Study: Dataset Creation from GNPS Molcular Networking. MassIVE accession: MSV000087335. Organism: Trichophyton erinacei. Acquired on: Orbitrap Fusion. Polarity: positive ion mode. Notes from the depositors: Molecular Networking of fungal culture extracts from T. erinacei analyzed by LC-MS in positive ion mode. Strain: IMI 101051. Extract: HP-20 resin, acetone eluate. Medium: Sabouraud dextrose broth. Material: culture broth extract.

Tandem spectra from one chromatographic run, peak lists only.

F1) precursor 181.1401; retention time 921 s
ions <- data.frame(mass = c(68.0200, 70.0631, 86.0861, 113.1001, 124.1541, 136.0891, 138.0740, 153.0980, 153.8911, 164.0690, 165.0801, 167.0251),
  int = c(3, 14, 67, 14, 15, 11, 4, 100, 9, 3, 9, 8))

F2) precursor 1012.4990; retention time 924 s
ions <- data.frame(mass = c(564.3210, 601.2200, 684.2770, 729.3320, 771.4490, 797.3871, 824.3370, 842.3151, 881.3700, 884.5080, 899.3851, 900.4091, 910.5151, 941.3500, 967.5541, 984.4641, 985.4051, 994.4180, 995.4560),
  int = c(4, 3, 4, 4, 6, 4, 4, 6, 5, 6, 11, 3, 4, 3, 5, 14, 6, 100, 47))

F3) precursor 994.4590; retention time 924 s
ions <- data.frame(mass = c(449.2880, 476.1660, 506.1611, 547.2501, 564.3541, 566.2710, 637.2740, 640.2870, 676.2690, 677.2900, 678.3521, 753.3980, 807.3301, 808.3180, 824.4711, 847.2661, 848.4841, 863.3320, 864.4551, 866.4150, 881.3710, 882.4030, 892.3890, 909.1011, 923.4270, 924.3770, 948.4040, 949.3931, 951.2841, 958.4680, 959.4020, 965.4601, 966.4960, 967.4150, 976.3970, 977.4620),
  int = c(12, 20, 21, 37, 22, 11, 17, 20, 29, 15, 12, 20, 34, 14, 18, 13, 12, 11, 14, 30, 83, 50, 18, 12, 41, 19, 11, 26, 23, 16, 12, 14, 87, 35, 100, 79))

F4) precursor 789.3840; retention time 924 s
ions <- data.frame(mass = c(431.1960, 488.2131, 573.3351, 574.2701, 583.3511, 601.3020, 602.2651),
  int = c(8, 7, 25, 9, 4, 100, 24))

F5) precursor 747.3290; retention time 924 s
ions <- data.frame(mass = c(266.0750, 339.2750, 341.2061, 360.2331, 399.1720, 436.1950, 493.1250, 515.6030, 522.1430, 528.1500, 531.2510, 551.1541, 556.2271, 558.1931, 577.0140, 581.4060, 616.2861, 632.2170, 634.3271, 649.2601, 650.3911, 651.1901, 673.3481, 678.2151, 683.9380, 700.2590, 703.0591, 709.9581, 711.0461, 712.4140, 718.1450, 719.3260, 720.3060, 728.3011, 729.2180, 730.2090),
  int = c(6, 10, 6, 6, 6, 9, 7, 10, 6, 7, 7, 14, 10, 17, 7, 6, 6, 15, 31, 6, 30, 14, 7, 12, 10, 8, 7, 12, 7, 6, 6, 100, 25, 27, 66, 25))

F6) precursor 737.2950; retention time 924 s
ions <- data.frame(mass = c(336.3850, 353.1870, 369.0991, 385.2661, 436.2631, 437.2361, 438.4120, 453.3990, 467.2380, 468.2071, 482.2310, 486.7940, 513.2671, 522.2770, 539.4000, 549.1481, 550.2861, 551.2211, 554.7111, 587.7681, 591.0660, 619.0470, 621.0390, 624.3090, 636.3340, 641.3410, 652.2271, 653.1120, 654.1641, 663.2361, 668.2990, 692.4861, 693.3101, 719.3650, 720.7801, 727.7790),
  int = c(8, 10, 9, 26, 25, 23, 9, 12, 36, 30, 26, 8, 24, 18, 8, 8, 100, 9, 19, 10, 8, 8, 8, 8, 11, 10, 19, 8, 11, 27, 14, 11, 13, 11, 16, 13))

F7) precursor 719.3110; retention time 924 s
ions <- data.frame(mass = c(323.1211, 350.9240, 367.2450, 375.1460, 380.2180, 408.1221, 408.9470, 436.1940, 454.1830, 465.1360, 480.3740, 504.3340, 527.1510, 537.1580, 551.1321, 562.2570, 571.9380, 589.1860, 599.9820, 603.2921, 606.2921, 607.4081, 622.3851, 623.4050, 650.3121, 651.2131, 674.3030, 692.4321, 701.3980, 702.3661, 716.1260),
  int = c(4, 3, 5, 3, 4, 4, 3, 5, 6, 5, 7, 7, 4, 8, 9, 3, 5, 8, 4, 4, 8, 5, 25, 5, 100, 43, 4, 3, 9, 11, 4))

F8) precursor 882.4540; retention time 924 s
ions <- data.frame(mass = c(571.3150, 573.3041, 599.2831, 601.2971, 712.3801, 713.2631, 769.3541, 770.4180, 854.4200, 855.4521, 864.3741),
  int = c(4, 4, 16, 11, 22, 5, 100, 16, 30, 11, 4))

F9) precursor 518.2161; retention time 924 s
ions <- data.frame(mass = c(239.1341, 257.0601, 308.9621, 321.2420, 324.9870, 328.2430, 331.0590, 333.0140, 348.0041, 353.1471, 360.2610, 375.2990, 387.1460, 387.9110, 403.1190, 404.0641, 405.2381, 414.1630, 415.1390, 420.1810, 420.9840, 437.1100, 458.1120, 463.8631, 471.0950, 472.1001, 473.1781, 475.1861, 482.1841, 483.1561, 489.3170, 490.1310, 491.1880, 499.3170, 500.2161, 501.0861),
  int = c(5, 11, 4, 4, 7, 7, 5, 4, 5, 13, 5, 7, 31, 4, 5, 11, 6, 5, 4, 7, 4, 4, 5, 5, 8, 13, 13, 4, 100, 25, 18, 51, 5, 16, 59, 30))

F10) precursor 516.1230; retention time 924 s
ions <- data.frame(mass = c(246.9500, 256.1421, 290.9051, 292.0470, 299.1730, 319.9680, 327.9740, 328.8720, 357.2510, 385.1680, 388.1270, 391.1711, 402.1280, 403.0910, 404.1220, 405.2090, 412.0460, 417.1750, 429.1430, 432.1471, 433.9540, 444.2161, 450.2361, 454.0970, 459.7340, 468.2570, 470.2170, 471.1691, 472.1761, 480.0701, 487.1711, 488.2261, 489.2570, 498.1211, 499.0940, 499.9781),
  int = c(6, 9, 25, 8, 5, 7, 10, 6, 7, 13, 12, 6, 8, 20, 10, 5, 6, 8, 6, 10, 6, 12, 7, 7, 5, 13, 15, 15, 12, 12, 27, 57, 14, 100, 66, 8))

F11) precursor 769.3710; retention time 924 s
ions <- data.frame(mass = c(282.2321, 452.3281, 460.2071, 470.2080, 488.2010, 489.2851, 559.2850, 571.2831, 572.2801, 583.3500, 599.2911, 600.2441, 601.2640, 622.3370, 623.2161, 656.3541, 657.2740, 672.1680, 684.3741, 685.3590, 696.3221, 711.5341, 712.3531, 713.4020, 725.1151, 740.1470, 741.3710, 751.3041, 752.3921),
  int = c(6, 13, 19, 5, 37, 9, 7, 30, 9, 6, 57, 18, 4, 14, 4, 14, 5, 4, 4, 5, 6, 3, 100, 24, 4, 3, 17, 13, 5))

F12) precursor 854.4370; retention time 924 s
ions <- data.frame(mass = c(460.4101, 470.2740, 488.2310, 505.2661, 571.2560, 573.3320, 574.3080, 599.3260, 600.2961, 684.5010, 712.3301, 713.3560, 768.3961, 769.3080, 770.2930, 771.1411, 780.4371, 781.2650, 836.3121),
  int = c(4, 4, 7, 3, 5, 33, 6, 33, 4, 4, 44, 12, 3, 100, 35, 4, 7, 3, 9))

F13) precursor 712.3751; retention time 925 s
ions <- data.frame(mass = c(282.1071, 318.0770, 403.3031, 431.1710, 452.2601, 571.3020, 572.2941, 599.3171, 600.2400, 684.3940),
  int = c(4, 6, 4, 5, 4, 10, 6, 100, 21, 25))

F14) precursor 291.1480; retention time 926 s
ions <- data.frame(mass = c(263.1720, 263.9970, 281.1041),
  int = c(100, 11, 31))

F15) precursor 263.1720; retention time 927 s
ions <- data.frame(mass = c(180.1071, 205.1500, 206.1701, 207.1330, 208.0780, 217.0881, 218.1000, 221.0931, 222.1100, 233.1231, 234.1440, 235.0951, 236.0611, 245.0751),
  int = c(8, 8, 100, 52, 13, 10, 3, 15, 4, 5, 13, 57, 18, 5))

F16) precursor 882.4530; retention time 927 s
ions <- data.frame(mass = c(571.3621, 573.3201, 599.2601, 601.2971, 712.3630, 713.3660, 768.6390, 769.3840, 770.3411, 854.4551, 855.4800, 864.4421),
  int = c(4, 7, 16, 13, 29, 4, 4, 100, 16, 32, 8, 3))

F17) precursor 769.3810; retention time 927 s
ions <- data.frame(mass = c(282.1480, 290.0910, 318.2080, 452.1920, 460.2211, 461.2561, 469.2700, 470.2960, 486.3841, 488.2570, 489.2410, 559.2661, 571.2640, 572.2950, 583.3981, 599.2980, 600.2151, 656.3271, 657.4141, 684.3021, 696.2761, 712.3521, 713.3630, 741.2861, 742.4091, 751.2941, 752.3160),
  int = c(6, 4, 3, 18, 15, 7, 4, 5, 3, 38, 8, 6, 40, 14, 6, 63, 21, 11, 4, 5, 4, 100, 32, 13, 4, 6, 3))

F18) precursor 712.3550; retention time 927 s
ions <- data.frame(mass = c(282.1351, 318.1241, 403.2201, 431.1381, 452.2380, 571.3190, 572.2621, 599.1921, 600.2661, 684.3420, 685.3670),
  int = c(3, 6, 6, 7, 6, 14, 5, 100, 33, 13, 4))

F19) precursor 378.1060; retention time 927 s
ions <- data.frame(mass = c(247.1421, 263.1400, 264.0591, 281.0930, 291.0551, 292.0370, 309.0531, 316.1040, 317.0921, 332.0961, 333.0891, 350.1411, 360.1161, 361.1331),
  int = c(16, 100, 20, 11, 93, 22, 7, 26, 7, 6, 3, 12, 11, 5))

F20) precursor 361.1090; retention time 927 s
ions <- data.frame(mass = c(132.0871, 150.0930, 224.1291, 225.1351, 243.1061, 269.0571, 269.8071, 287.0881, 305.0760, 317.1691, 343.1021),
  int = c(3, 7, 13, 52, 11, 100, 4, 81, 5, 20, 12))

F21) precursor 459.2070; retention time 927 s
ions <- data.frame(mass = c(132.0841, 150.0251, 225.1021, 242.9521, 269.1490, 291.1251, 299.0800, 325.1351, 327.2511, 328.9820, 341.0840, 343.1411, 344.0540, 345.0951, 346.0940, 367.0361, 370.2211, 371.0120, 373.7541, 385.1500, 388.1901, 397.0991, 398.1841, 400.1510, 402.1451, 412.0881, 413.2171, 414.1530, 415.0950, 423.1960, 430.2021, 431.1930, 432.1981, 440.2440, 441.2370, 442.2231),
  int = c(53, 16, 22, 9, 65, 8, 12, 37, 11, 13, 15, 75, 13, 13, 9, 9, 11, 8, 8, 16, 9, 10, 8, 15, 11, 14, 21, 34, 13, 12, 27, 56, 28, 68, 100, 60))

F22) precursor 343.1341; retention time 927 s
ions <- data.frame(mass = c(132.0680, 133.0451, 142.9470, 150.0190, 214.0740, 229.9280, 245.0090, 261.1210, 269.0861, 271.0710, 285.2281, 286.1980, 286.9430, 299.0900, 300.1530, 314.1390, 315.2080, 316.3350, 325.1610, 326.0201, 332.1980),
  int = c(43, 3, 4, 19, 10, 3, 7, 4, 56, 9, 7, 4, 3, 43, 10, 17, 3, 4, 100, 23, 4))

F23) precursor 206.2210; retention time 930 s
ions <- data.frame(mass = c(150.0580, 151.0951, 154.1961, 161.0450, 166.1300, 167.0461, 176.0490, 177.0160, 178.1061, 179.0711, 180.1101, 181.0821, 188.1741, 188.9830, 190.1181, 191.0211, 192.1271, 203.0330),
  int = c(6, 4, 3, 5, 4, 15, 4, 6, 31, 31, 100, 11, 7, 13, 12, 3, 22, 9))

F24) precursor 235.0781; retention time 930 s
ions <- data.frame(mass = c(180.0811, 192.1431, 193.0691, 205.1021, 206.0781, 207.0690, 208.0641, 217.0961),
  int = c(7, 3, 11, 13, 100, 65, 15, 16))

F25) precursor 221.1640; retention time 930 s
ions <- data.frame(mass = c(166.0480, 192.0611, 193.1101, 194.0731, 194.9970, 203.0450, 214.0341, 215.1321, 216.1041, 217.0951, 217.9810, 219.0691),
  int = c(5, 11, 100, 17, 16, 6, 7, 31, 90, 59, 9, 3))

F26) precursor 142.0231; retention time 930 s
ions <- data.frame(mass = c(97.9400, 114.0001, 115.0040, 124.0171),
  int = c(14, 100, 4, 7))

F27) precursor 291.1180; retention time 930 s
ions <- data.frame(mass = c(263.0870, 264.0240, 281.0741, 281.9991),
  int = c(100, 12, 21, 6))

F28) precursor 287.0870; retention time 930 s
ions <- data.frame(mass = c(107.0100, 112.0360, 122.9511, 140.0361, 172.9620, 174.0740, 176.1180, 179.0811, 180.0130, 188.1320, 193.0310, 198.9990, 212.1021, 214.1640, 215.8811, 216.8951, 218.0901, 223.9810, 228.1030, 228.9870, 230.0580, 231.1370, 238.0201, 240.2060, 241.1161, 242.0091, 243.1331, 244.1781, 244.9880, 258.2321, 259.0081, 260.1121, 268.1490, 269.0291, 270.2191, 272.1260),
  int = c(6, 7, 7, 8, 11, 6, 7, 11, 15, 6, 9, 7, 10, 10, 6, 9, 31, 14, 16, 12, 30, 11, 14, 20, 100, 31, 18, 11, 17, 34, 24, 16, 37, 27, 39, 10))

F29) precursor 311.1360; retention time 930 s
ions <- data.frame(mass = c(152.1300, 182.1020, 198.1091, 203.0641, 237.2590, 239.0881, 240.1641, 265.1441, 266.0891, 267.0651, 268.1121, 269.9991, 281.2281, 283.1471, 284.0791, 293.0661, 294.0811),
  int = c(3, 4, 3, 3, 4, 3, 4, 14, 8, 6, 5, 4, 5, 41, 19, 100, 24))

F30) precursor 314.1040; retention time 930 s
ions <- data.frame(mass = c(184.2021, 187.1341, 201.1520, 202.1751, 203.1751, 214.0710, 215.2040, 229.1621, 233.1221, 235.1351, 242.9851, 244.1490, 245.1531, 253.1150, 253.9850, 255.0820, 257.2691, 258.0700, 259.0150, 267.1691, 268.1250, 269.0150, 270.0551, 271.0890, 272.0421, 272.9631, 277.2180, 282.1031, 285.1190, 286.1271, 287.1001, 295.1211, 296.0941, 297.0011, 298.0770, 299.1330),
  int = c(7, 5, 12, 7, 5, 4, 4, 4, 4, 7, 4, 4, 4, 5, 13, 6, 5, 4, 4, 22, 11, 21, 40, 18, 100, 23, 5, 4, 73, 47, 12, 37, 27, 6, 4, 10))
